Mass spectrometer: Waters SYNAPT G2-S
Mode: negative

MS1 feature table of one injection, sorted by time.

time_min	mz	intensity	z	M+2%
3.65	422.150	5.3e2	-	-
3.65	215.128	3.9e2	-	-
3.65	379.032	2.8e2	-	-
3.65	565.114	2.8e2	1	-
3.65	461.071	2.3e2	-	-
3.65	272.061	1.8e2	-	-
3.67	284.111	1.7e3	-	-
3.67	637.141	1.1e3	-	-
3.67	198.113	7.2e2	-	-
3.67	273.077	6.5e2	-	-
3.67	199.097	3.8e2	-	-
3.67	375.165	2.9e2	-	-
3.67	346.081	2.9e2	-	-
3.67	427.194	2.8e2	-	-
3.67	111.008	2.3e2	-	-
3.67	545.255	1.7e2	-	-
3.67	378.201	1.7e2	-	-
3.67	529.064	1.6e2	-	-
3.70	227.165	2.5e3	-	-
3.70	175.098	2.0e3	-	-
3.70	273.040	1.9e3	-	-
3.70	449.108	1.9e3	-	-
3.70	435.224	1.5e3	-	-
3.70	183.139	8.4e2	-	-
3.70	241.108	4.1e2	-	-
3.70	471.091	3.4e2	-	-
3.70	365.033	2.1e2	-	-
3.70	439.160	2.1e2	-	-
3.71	665.282	1.8e3	1	-
3.71	439.101	1.5e3	-	-
3.71	399.166	1.4e3	-	-
3.71	299.150	2.9e2	-	-
3.71	425.182	2.4e2	-	-
3.73	431.191	5.9e2	1	-
3.73	638.145	4.0e2	-	-
3.73	513.066	3.2e2	-	-
3.73	270.007	3.1e2	-	-
3.73	247.012	3.0e2	-	-
3.73	189.128	2.6e2	-	-
3.73	337.039	2.4e2	-	-
3.73	385.151	2.2e2	-	-
3.73	214.108	1.9e2	-	-
3.75	319.139	7.1e2	-	-
3.75	311.147	6.0e2	-	-
3.75	267.123	5.0e2	-	-
3.75	331.139	2.4e2	-	-
3.75	145.930	2.1e2	-	-
3.75	477.105	1.6e2	-	-
3.76	160.076	3.2e3	-	-
3.76	355.104	2.9e3	-	-
3.76	327.108	1.8e3	-	-
3.76	171.102	1.6e3	-	-
3.76	272.054	8.2e2	-	-
3.76	334.023	5.6e2	-	-
3.76	244.155	3.6e2	-	-
3.76	443.190	2.9e2	-	-
3.76	351.096	2.5e2	-	-
3.76	449.202	2.5e2	-	-
3.76	213.112	2.1e2	-	-
3.76	450.107	2.1e2	-	-
3.78	383.171	1.2e3	-	-
3.78	457.205	5.1e2	-	-
3.78	405.175	4.0e2	-	-
3.78	313.166	3.6e2	-	-
3.78	281.140	2.6e2	-	-
3.78	116.928	2.5e2	-	-
3.78	391.199	2.3e2	-	-
3.78	177.056	2.2e2	-	-
3.78	347.173	1.8e2	-	-
3.78	172.097	1.6e2	-	-
3.80	379.212	2.2e3	-	-
3.80	547.146	1.3e3	-	-
3.80	271.061	1.1e3	-	-
3.80	317.112	1.0e3	-	-
3.80	469.075	9.3e2	-	-
3.80	272.062	3.8e2	-	-
3.80	363.117	3.4e2	-	-
3.80	321.999	2.4e2	-	-
3.80	146.961	2.3e2	-	-
3.82	399.166	1.1e3	1	-
3.82	269.139	8.8e2	-	-
3.82	565.122	4.2e2	-	-
3.82	227.129	3.3e2	-	-
3.82	365.037	1.8e2	-	-
3.83	485.106	2.6e3	-	-
3.83	501.072	1.3e3	-	-
3.83	425.144	6.1e2	-	-
3.83	248.006	5.0e2	1	-
3.83	537.067	4.8e2	-	-
3.83	241.087	4.6e2	-	-
3.83	253.144	3.6e2	-	-
3.83	211.060	3.5e2	-	-
3.83	361.186	2.7e2	-	-
3.83	239.129	2.0e2	-	-
3.83	170.081	1.8e2	-	-
3.85	243.123	1.6e3	-	-
3.85	658.161	7.0e2	-	-
3.85	188.986	5.7e2	-	-
3.85	445.207	1.8e2	-	-
3.88	433.114	2.5e3	1	-
3.88	245.139	2.3e3	-	-
3.88	447.131	6.9e2	-	-
3.88	549.253	4.1e2	-	-
3.88	459.090	3.6e2	-	-
3.88	374.209	2.4e2	-	-
3.88	517.086	2.4e2	-	-
3.88	447.025	2.2e2	-	-
3.88	397.150	1.6e2	-	-
3.90	186.113	2.5e3	-	-
3.90	387.202	2.1e3	-	-
3.90	401.181	1.8e3	1	-
3.90	193.035	1.7e3	-	-
3.90	287.150	6.5e2	-	-
3.90	324.144	2.7e2	-	-
3.90	510.043	1.7e2	-	-
3.90	124.049	1.7e2	-	-
3.91	322.127	2.1e3	1	-
3.91	285.182	1.8e3	-	-
3.91	300.018	9.6e2	-	-
3.91	218.049	9.3e2	-	-
3.91	268.118	8.2e2	-	-
3.91	495.179	7.5e2	-	-
3.91	403.198	7.3e2	-	-
3.91	197.082	4.4e2	-	-
3.91	309.134	4.2e2	-	-
3.91	193.991	3.1e2	-	-
3.91	273.134	2.8e2	-	-
3.91	608.133	2.7e2	-	-
3.91	286.037	2.3e2	-	-
3.91	433.206	2.1e2	-	-
3.93	336.149	9.0e2	-	-
3.93	359.129	7.9e2	-	-
3.93	241.144	7.5e2	-	-
3.93	267.124	4.6e2	-	-
3.93	491.118	3.5e2	-	-
3.93	150.001	1.9e2	-	-
3.93	364.997	1.7e2	-	-
3.95	251.129	1.4e3	-	-
3.95	199.098	8.7e2	-	-
3.95	347.135	8.1e2	-	-
3.95	647.122	7.8e2	1	-
3.95	344.118	4.9e2	-	-
3.95	403.193	4.8e2	-	-
3.95	139.040	2.9e2	-	-
3.95	493.097	2.8e2	-	-
3.95	313.124	1.9e2	-	-
3.95	202.933	1.8e2	-	-
3.96	282.135	2.0e3	-	-
3.96	253.050	1.8e3	-	-
3.96	457.114	1.5e3	-	-
3.96	174.956	9.4e2	-	-
3.96	283.155	3.9e2	-	-
3.96	527.085	3.3e2	-	-
3.96	345.120	2.0e2	-	-
3.98	418.209	1.6e3	-	-
3.98	591.173	1.4e3	1	-
3.98	329.066	1.1e3	-	-
3.98	347.172	1.1e3	-	-
3.98	573.090	6.4e2	-	-
3.98	342.241	6.1e2	-	-
3.98	349.186	5.2e2	-	-
3.98	387.131	4.2e2	-	-
3.98	315.190	4.1e2	-	-
3.98	247.156	3.8e2	-	-
3.98	272.150	3.0e2	-	-
3.98	299.020	3.0e2	-	-
3.98	314.043	1.8e2	-	-
4.00	297.098	1.1e3	-	-
4.00	270.134	6.2e2	-	-
4.00	417.212	5.1e2	-	-
4.00	526.235	4.8e2	-	-
4.00	593.187	4.1e2	-	-
4.00	446.206	2.8e2	-	-
4.00	441.179	2.6e2	-	-
4.00	609.149	2.4e2	-	-
4.00	663.093	2.3e2	-	-
4.00	346.133	2.2e2	-	-
4.00	173.082	2.1e2	-	-
4.00	253.107	2.0e2	-	-
4.00	265.144	1.6e2	-	-
4.02	256.155	3.1e3	-	-
4.02	185.118	2.5e3	1	-
4.02	266.139	6.4e2	-	-
4.02	417.215	5.2e2	-	-
4.02	240.124	4.9e2	-	-
4.02	207.101	2.9e2	-	-
4.03	465.198	2.5e3	-	-
4.03	373.151	2.0e3	-	-
4.03	380.175	1.9e3	1	-
4.03	475.089	1.6e3	1	-
4.03	271.050	1.3e3	-	-
4.03	287.186	9.1e2	-	-
4.03	277.066	4.9e2	-	-
4.03	400.200	3.6e2	-	-
4.03	135.045	3.1e2	-	-
4.03	339.057	2.2e2	-	-
4.06	170.082	2.6e3	-	-
4.06	169.087	2.4e3	-	-
4.06	225.054	1.5e3	-	-
4.06	413.150	1.2e3	1	-
